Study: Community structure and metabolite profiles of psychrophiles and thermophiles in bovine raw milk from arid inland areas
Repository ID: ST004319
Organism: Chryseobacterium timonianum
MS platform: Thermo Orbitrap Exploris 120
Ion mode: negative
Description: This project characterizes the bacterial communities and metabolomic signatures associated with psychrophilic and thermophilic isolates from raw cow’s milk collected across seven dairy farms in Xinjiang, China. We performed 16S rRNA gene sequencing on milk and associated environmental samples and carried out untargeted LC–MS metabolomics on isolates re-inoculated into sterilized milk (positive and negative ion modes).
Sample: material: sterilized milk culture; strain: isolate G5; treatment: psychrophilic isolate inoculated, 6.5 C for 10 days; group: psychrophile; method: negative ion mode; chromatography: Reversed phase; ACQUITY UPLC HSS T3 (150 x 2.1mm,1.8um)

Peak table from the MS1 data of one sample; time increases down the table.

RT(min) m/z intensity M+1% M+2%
5.79 669.336 7.1e4 - -
5.79 313.202 5.0e4 - -
5.79 132.924 4.1e4 - -
5.80 565.081 1.3e5 - -
5.80 482.047 9.4e4 - -
5.80 555.103 6.4e4 - -
5.80 697.392 4.4e4 44 -
5.80 529.103 4.4e4 - -
5.80 647.315 3.6e4 - -
5.80 541.077 3.5e4 - -
5.80 323.223 2.9e4 - -
5.80 576.293 2.9e4 - -
5.80 268.191 2.9e4 - -
5.80 178.051 2.7e4 - -
5.80 411.385 2.4e4 - -
5.80 288.045 2.3e4 - -
5.80 258.999 2.0e4 - -
5.80 132.868 1.8e5 - -
5.80 518.084 1.5e5 - -
5.80 335.184 1.0e5 - -
5.80 293.212 9.4e4 - -
5.80 647.040 7.5e4 - -
5.80 675.034 6.8e4 - -
5.80 599.472 6.5e4 50 -
5.80 475.199 5.1e4 - -
5.80 381.175 4.5e4 - -
5.80 714.453 4.3e4 - -
5.80 567.077 3.9e4 - -
5.80 305.170 3.4e4 - -
5.80 112.955 3.3e4 - -
5.80 294.216 3.2e4 - -
5.80 285.207 3.1e4 - -
5.80 275.054 3.0e4 - -
5.80 397.155 2.7e4 - -
5.80 365.127 2.6e4 - -
5.80 131.035 2.5e4 - -
5.80 399.275 2.4e4 - -
5.80 355.225 2.3e4 - -
5.80 699.635 2.2e4 - -
5.81 303.173 1.2e5 - -
5.81 785.475 1.1e5 72 53
5.81 816.505 9.3e4 - -
5.81 363.185 5.9e4 - -
5.81 548.299 5.2e4 - -
5.81 891.399 3.8e4 - -
5.81 670.338 3.6e4 - -
5.81 490.187 3.3e4 - -
5.81 155.994 2.8e4 - -
5.81 614.144 2.6e4 - -
5.81 299.223 2.3e4 - -
5.81 855.423 9.5e4 48 -
5.81 421.155 6.3e4 - -
5.81 541.179 4.2e4 - -
5.81 118.933 2.6e4 - -
5.81 159.030 2.4e4 - -
5.81 146.966 2.0e4 - -
5.82 576.053 1.1e5 - -
5.82 843.391 7.1e4 58 -
5.82 258.052 3.7e4 - -
5.82 348.011 3.6e4 - -
5.82 533.316 3.2e4 - -
5.82 173.041 2.9e4 - -
5.82 630.173 2.0e4 - -
5.82 134.865 1.2e5 - -
5.82 889.496 4.2e4 - -
5.82 692.137 2.7e4 - -
5.82 654.163 2.5e4 - -
5.82 341.270 4.0e4 - -
5.82 343.249 2.5e4 - -
5.83 539.127 4.0e4 - -
5.83 583.028 3.0e4 - -
5.83 510.103 3.0e4 - -
5.83 196.853 2.8e4 - -
5.83 856.662 2.6e4 - -
5.83 325.239 2.2e4 - -
5.83 348.276 2.5e4 - -
5.83 383.240 1.9e4 - -
5.83 356.326 1.8e4 - -
5.84 701.533 3.3e4 - -
5.84 382.988 2.3e4 - -
5.84 308.993 2.3e4 - -
5.85 553.270 4.0e4 - -
5.85 891.176 3.9e4 - -
5.85 527.113 3.6e4 - -
5.85 509.289 3.2e4 - -
5.85 547.284 1.1e5 53 -
5.85 543.105 9.2e4 - -
5.85 653.303 9.0e4 46 47
5.85 350.040 3.5e4 - -
5.85 905.342 3.5e4 - -
5.85 506.121 3.5e4 - -
5.85 773.335 3.4e4 - -
5.85 415.319 3.4e4 - -
5.85 570.261 2.6e4 - -
5.85 158.082 2.2e4 - -
5.85 827.162 2.1e4 - -
5.85 380.273 2.1e4 - -
5.86 577.050 1.6e5 - -
5.86 489.131 9.2e4 - -
5.86 543.241 3.6e4 - -
5.86 817.559 3.4e4 - -
5.86 848.595 3.3e4 - -
5.86 617.096 2.9e4 - -
5.86 272.231 2.3e4 - -
5.86 850.601 2.1e4 - -
5.86 449.174 1.2e5 20 30
5.86 211.134 6.0e4 - -
5.86 835.618 3.6e4 - -
5.86 377.086 3.5e4 - -
5.86 173.051 3.0e4 - -
5.86 699.498 2.6e4 - -
5.86 185.082 2.5e4 - -
5.86 473.242 2.3e4 - -
5.86 822.629 2.2e4 - -
5.86 211.099 2.2e4 - -
5.86 256.094 2.0e4 - -
5.86 342.310 6.5e4 - -
5.86 247.134 5.1e4 - -
5.86 544.281 3.4e4 - -
5.86 875.673 3.2e4 - -
5.86 905.541 2.9e4 - -
5.86 513.123 2.4e4 - -
5.86 510.172 2.4e4 - -
5.86 468.123 2.3e4 - -
5.86 196.984 2.3e4 - -
5.86 657.012 2.2e4 - -
5.86 395.265 2.0e4 - -
5.87 578.050 5.7e4 - -
5.87 674.111 2.6e4 - -
5.87 271.120 2.5e4 - -
5.87 751.373 2.3e4 - -
5.87 453.199 1.4e5 27 -
5.87 673.395 3.1e4 - -
5.87 883.539 2.5e4 - -
5.87 590.124 2.3e4 - -
5.87 726.627 2.0e4 - -
5.88 347.011 1.5e5 - -
5.88 299.027 3.5e4 - -
5.88 329.109 2.9e4 - -
5.88 334.050 2.1e4 - -
5.88 731.581 2.0e4 - -
5.88 656.112 1.6e5 26 -
5.88 629.093 1.0e5 - -
5.88 739.047 8.6e4 - -
5.88 711.053 5.6e4 - -
5.88 375.079 3.9e4 - -
5.88 930.609 2.9e4 - -
5.88 734.609 2.5e4 - -
5.88 707.150 2.4e4 - -
5.88 715.623 2.2e4 - -
5.89 576.186 8.5e4 - -
5.89 134.047 3.1e4 - -
5.89 283.228 5.6e4 - -
5.89 389.291 5.4e4 - -
5.89 483.048 3.8e4 - -
5.89 743.544 3.3e4 - -
5.89 554.179 3.1e4 - -
5.89 303.233 2.9e4 - -
5.89 200.859 2.7e4 - -
5.89 194.900 2.4e4 - -
5.89 308.992 2.3e4 - -
5.89 196.853 2.2e4 - -
5.90 323.223 1.6e5 18 -
5.90 345.032 5.7e4 - -
5.90 242.082 5.0e4 - -
5.90 179.108 3.3e4 - -
5.90 403.307 2.9e4 - -
5.90 114.056 2.6e4 - -
5.90 847.584 2.4e4 - -
5.90 702.509 2.3e4 - -
5.90 700.496 2.3e4 - -
5.90 419.211 4.3e4 - -
5.90 214.860 3.9e4 - -
5.90 399.275 2.5e4 - -
5.90 151.040 2.2e4 - -
5.90 539.128 2.0e4 - -
5.91 955.187 3.5e4 - -
5.91 408.191 3.4e4 - -
5.91 680.412 2.9e4 - -
5.91 118.933 2.6e4 - -
5.91 183.030 2.3e4 - -
5.91 617.358 1.7e5 39 -
5.91 397.159 8.1e4 - -
5.91 435.252 5.3e4 - -
5.91 513.165 5.1e4 - -
5.91 257.070 2.4e4 - -
5.92 819.316 1.2e5 71 38
5.92 801.306 9.4e4 65 38
5.92 294.831 7.4e4 - -
5.92 424.178 5.6e4 - -
5.92 879.282 3.5e4 - -
5.92 181.072 3.5e4 - -
5.92 545.078 3.5e4 - -
5.92 399.156 3.5e4 - -
5.92 277.181 2.5e4 - -
5.92 675.034 2.3e4 - -
5.92 563.066 1.7e4 - -
5.92 679.409 6.1e4 - -
5.92 749.452 4.4e4 - -
5.92 433.193 3.4e4 - -
5.92 211.099 2.5e4 - -
5.92 483.329 2.1e4 - -
5.93 407.188 1.2e5 - -
5.93 661.385 8.9e4 41 -
5.93 433.317 6.4e4 - -
5.93 576.113 5.8e4 - -
5.93 479.118 5.1e4 - -
5.93 257.212 2.9e4 - -
5.93 382.988 2.6e4 - -
5.93 642.270 2.4e4 - -
5.93 221.155 2.3e4 - -
5.93 452.072 6.6e4 38 -
5.93 297.048 6.5e4 - -
5.93 740.524 2.9e4 - -
5.93 510.172 2.6e4 - -
5.93 768.556 2.2e4 - -
5.94 389.077 7.2e4 - -
5.94 725.069 3.3e4 - -
5.94 395.390 2.5e4 - -
5.94 408.218 2.3e4 - -
5.94 731.580 2.1e4 - -
5.94 341.180 1.4e5 - -
5.94 425.054 9.2e4 - -
5.94 567.336 5.1e4 - -
5.94 427.051 5.1e4 - -
5.94 705.411 4.3e4 - -
5.94 794.548 3.3e4 - -
5.94 856.663 3.0e4 - -
5.94 353.215 2.9e4 - -
5.94 278.221 2.4e4 - -
5.94 334.051 2.1e4 - -
5.95 653.302 1.3e5 44 -
5.95 325.239 3.1e4 - -
5.95 598.131 2.9e4 - -
5.95 855.597 2.8e4 - -
5.95 588.329 2.0e4 - -
5.95 386.164 1.4e5 23 -
5.95 570.134 6.8e4 - -
5.95 517.354 6.3e4 - -
5.95 322.216 5.9e4 - -
5.95 775.065 4.0e4 - -
5.95 196.984 2.8e4 - -
5.95 329.153 2.4e4 - -
5.96 720.125 9.4e4 - -
5.96 803.059 9.0e4 25 -
5.96 693.105 7.7e4 - -
5.96 599.321 7.4e4 - -
5.96 293.212 3.3e4 - -
5.96 663.391 2.6e4 - -
5.96 311.169 2.5e4 - -
5.96 510.102 3.2e4 - -
5.96 767.115 3.0e4 - -
5.96 113.025 2.8e4 - -
5.96 138.971 2.4e4 - -
5.96 437.147 2.4e4 - -
5.96 112.052 2.3e4 - -
5.96 753.538 2.2e4 - -
5.96 869.648 2.0e4 - -
5.96 811.339 1.9e4 - -
5.97 539.128 2.6e4 - -
5.97 747.520 2.2e4 - -
5.97 257.070 2.1e4 - -
5.97 514.326 4.4e4 - -
5.97 449.174 3.8e4 - -
5.97 377.086 2.9e4 - -
5.97 715.623 2.6e4 - -
5.97 300.999 2.2e4 - -
5.97 769.114 1.9e4 - -
5.98 799.312 6.5e4 52 -
5.98 817.322 6.3e4 - -
5.98 323.260 4.0e4 - -
5.98 729.546 4.0e4 - -
5.98 185.082 2.1e4 - -
5.98 551.128 5.8e4 - -
5.98 728.526 3.0e4 - -
5.98 399.275 2.9e4 - -
5.98 194.912 2.8e4 - -
5.98 468.123 2.3e4 - -
5.98 738.508 2.1e4 - -
5.98 551.194 2.1e4 - -
5.99 513.323 1.1e5 - -
5.99 291.197 8.1e4 - -
5.99 467.317 6.0e4 - -
5.99 296.232 3.7e4 - -
5.99 450.315 2.1e4 - -
5.99 477.344 5.9e4 - -
5.99 789.548 3.4e4 - -
5.99 382.988 2.5e4 - -
5.99 827.565 3.4e4 - -
5.99 465.057 2.8e4 - -
5.99 711.052 2.8e4 - -
6.00 341.270 3.0e4 - -
6.00 857.621 2.7e4 - -
6.00 656.113 1.0e5 33 -
6.00 544.103 5.2e4 - -
6.00 463.096 4.7e4 - -
6.00 130.999 3.2e4 - -
6.00 355.224 2.5e4 - -
6.01 553.144 1.4e5 24 -
6.01 629.093 5.3e4 - -
6.01 355.205 5.2e4 - -
6.01 161.936 4.1e4 - -
6.01 669.451 3.4e4 - -
6.01 273.972 3.2e4 - -
6.01 367.230 2.9e4 - -
6.01 605.045 2.8e4 - -
6.01 686.478 2.7e4 - -
6.01 769.114 2.1e4 - -
6.02 238.913 8.6e4 - -
6.02 413.164 5.4e4 - -
6.02 376.234 4.0e4 - -
6.02 401.172 3.6e4 - -
6.02 639.283 3.1e4 - -
6.02 419.154 3.0e4 - -
6.02 679.565 2.7e4 - -
6.02 349.215 1.2e5 26 33
6.02 867.072 7.0e4 - -
6.02 579.331 6.6e4 - -
6.02 757.118 5.2e4 - -
6.02 283.228 3.8e4 - -
6.02 301.217 3.4e4 - -
6.02 389.077 3.2e4 - -
6.02 131.035 3.1e4 - -
6.02 848.598 3.1e4 - -
6.02 544.281 3.0e4 - -
6.02 381.225 2.8e4 - -
6.02 744.636 2.5e4 - -
6.03 371.066 1.8e5 38 -
6.03 453.113 1.2e5 - -
6.03 784.136 8.4e4 - -
6.03 360.193 7.2e4 - -
6.03 425.054 4.5e4 - -
6.03 733.503 3.7e4 - -
6.03 669.087 3.1e4 - -
6.03 667.100 2.6e4 - -
6.03 194.856 2.1e4 - -
6.03 713.129 3.7e4 - -
6.03 717.082 2.9e4 - -
6.03 663.569 2.7e4 - -
6.03 651.088 2.4e4 - -
6.03 173.051 2.4e4 - -
6.03 839.076 2.0e4 - -
6.03 875.672 3.6e4 - -
6.03 633.380 3.1e4 - -
6.03 278.221 3.0e4 - -
6.03 273.891 2.8e4 - -
6.03 700.496 2.4e4 - -
6.04 396.221 3.9e4 - -
6.04 693.135 3.1e4 - -
6.04 884.541 2.9e4 - -
6.04 753.538 3.4e4 - -
6.04 554.178 3.2e4 - -
6.05 343.249 3.4e4 - -
6.05 146.994 2.7e4 - -
6.05 325.239 2.6e4 - -
6.05 309.172 2.4e4 - -
6.05 346.260 7.3e4 - -
6.05 603.141 4.3e4 - -
6.05 130.999 3.3e4 - -
6.05 869.649 2.8e4 - -
6.06 293.161 1.6e5 - -
6.06 331.135 7.0e4 - -
6.06 521.370 5.9e4 - -
6.06 953.398 5.2e4 - -
6.06 154.947 3.3e4 - -
6.06 327.254 2.9e4 - -
6.06 356.157 6.4e4 - -
6.06 744.637 3.4e4 - -
6.06 122.000 3.4e4 - -
6.06 114.056 3.0e4 - -
6.07 720.125 8.7e4 - -
6.07 693.105 5.0e4 - -
6.07 821.131 4.5e4 - -
6.07 931.085 4.4e4 - -
6.07 884.542 4.2e4 - -
6.07 669.298 3.4e4 - -
6.07 269.010 2.8e4 - -
6.07 848.149 7.2e4 - -
6.07 562.308 3.8e4 - -
6.07 323.154 3.0e4 - -
6.07 237.917 2.8e4 - -
6.08 831.159 1.7e5 30 -
6.08 935.389 1.6e5 69 52
6.08 278.221 3.2e4 - -
6.08 675.394 2.4e4 - -
6.08 844.605 2.3e4 - -
6.08 803.060 5.3e4 46 -
6.08 689.086 4.2e4 - -
6.08 408.297 2.8e4 - -
6.09 783.371 1.1e5 55 -
6.09 634.146 8.9e4 49 -
6.09 607.128 4.9e4 - -
6.09 257.069 3.6e4 - -
6.09 523.331 3.5e4 - -
6.09 500.279 3.4e4 - -
6.09 325.239 2.8e4 - -
6.09 355.224 2.6e4 - -
6.09 481.157 3.8e4 - -
6.09 608.426 2.9e4 - -
6.09 727.068 2.8e4 - -
